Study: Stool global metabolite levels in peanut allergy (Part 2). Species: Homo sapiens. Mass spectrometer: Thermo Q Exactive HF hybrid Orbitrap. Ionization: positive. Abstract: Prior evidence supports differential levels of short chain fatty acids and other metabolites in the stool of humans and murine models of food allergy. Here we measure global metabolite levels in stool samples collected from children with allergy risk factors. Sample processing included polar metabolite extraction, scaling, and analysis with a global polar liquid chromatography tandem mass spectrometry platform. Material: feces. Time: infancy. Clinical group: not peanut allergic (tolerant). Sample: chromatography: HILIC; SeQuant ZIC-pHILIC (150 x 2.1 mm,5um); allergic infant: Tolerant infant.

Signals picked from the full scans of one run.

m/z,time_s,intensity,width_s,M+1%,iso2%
266.101,488,2.2e5,15,-,-
148.061,489,3.5e5,18,-,-
219.084,489,1.8e5,13,-,-
239.151,489,1.6e5,21,-,-
212.114,489,1.4e5,7,-,-
130.051,489,1.2e5,12,-,-
319.125,489,1.2e5,10,-,-
358.136,491,3.5e5,16,-,-
148.097,491,2.7e5,17,-,-
118.064,491,2.2e5,7,-,-
142.051,491,1.9e5,12,-,-
174.124,491,1.8e5,12,-,-
239.101,491,1.6e5,24,-,-
214.108,491,1.4e5,20,-,-
284.133,491,1.3e5,13,-,-
249.122,491,1.3e5,23,-,-
228.085,491,1.3e5,8,-,-
179.082,491,1.2e5,18,-,-
268.105,492,7.1e5,19,14,-
358.132,492,4.8e5,13,-,-
192.087,492,3.7e5,14,-,-
197.103,492,3.2e5,17,-,-
183.074,492,3.1e5,14,-,-
70.066,492,2.5e5,10,-,-
301.148,492,2.1e5,19,-,-
295.139,492,1.9e5,17,-,-
170.064,492,1.8e5,13,-,-
164.068,492,1.7e5,12,-,-
128.053,492,1.6e5,18,-,-
187.072,492,1.6e5,6,-,-
214.107,492,1.5e5,19,-,-
363.088,492,1.5e5,9,-,-
117.092,492,1.4e5,18,-,-
368.144,492,1.4e5,21,-,-
101.080,492,1.4e5,18,-,-
215.123,492,1.4e5,10,-,-
140.035,492,1.4e5,17,-,-
254.140,492,1.3e5,10,-,-
96.045,492,1.3e5,27,-,-
268.103,493,7.7e5,17,13,-
208.065,493,3.6e5,10,-,-
197.101,493,3.1e5,19,-,-
213.086,493,3.1e5,14,-,-
104.054,493,3.0e5,8,-,-
284.096,493,2.8e5,18,-,-
174.124,493,2.5e5,10,-,-
86.061,493,2.4e5,17,-,-
172.061,493,2.3e5,13,-,-
295.142,493,2.2e5,15,-,-
109.064,493,2.2e5,11,-,-
303.157,493,2.2e5,21,-,-
219.085,493,2.1e5,13,-,-
301.151,493,2.1e5,14,-,-
376.152,493,2.1e5,17,-,-
229.117,493,2.0e5,9,-,-
196.098,493,2.0e5,20,-,-
130.070,493,1.8e5,13,-,-
231.171,493,1.4e5,13,-,-
449.235,493,1.4e5,19,-,-
290.141,493,1.3e5,11,-,-
258.110,493,1.3e5,16,-,-
261.107,493,1.3e5,15,-,-
282.145,493,1.3e5,22,-,-
275.102,493,1.2e5,15,-,-
205.082,493,1.2e5,10,-,-
202.108,493,1.2e5,21,-,-
269.126,493,1.2e5,10,-,-
190.098,495,7.5e5,13,-,-
155.069,495,6.4e5,13,-,-
138.049,495,6.3e5,14,-,-
118.063,495,2.5e5,11,-,-
144.102,495,2.5e5,9,-,-
284.099,495,2.4e5,16,-,-
242.112,495,2.3e5,35,-,-
192.124,495,2.1e5,17,-,-
235.090,495,2.1e5,14,-,-
178.071,495,2.0e5,8,-,-
449.229,495,1.9e5,20,-,-
368.132,495,1.6e5,19,-,-
146.981,495,1.6e5,33,-,-
182.036,495,1.3e5,9,-,-
310.151,495,1.2e5,36,-,-
172.097,495,1.2e5,16,-,-
231.170,495,1.2e5,28,-,-
158.068,497,5.2e5,13,-,-
214.091,497,2.4e5,33,-,-
183.075,497,2.2e5,13,-,-
226.016,497,1.3e5,16,-,-
368.136,497,1.2e5,17,-,-
90.056,497,1.2e5,20,-,-
213.088,498,4.2e5,17,-,-
228.087,498,3.7e5,13,-,-
88.091,498,2.7e5,13,-,-
242.115,498,2.3e5,25,46,-
226.018,498,2.2e5,11,-,-
109.064,498,2.2e5,18,-,-
150.092,498,1.7e5,13,-,-
311.123,498,1.6e5,16,-,-
310.148,498,1.6e5,27,-,-
196.061,498,1.3e5,28,-,-
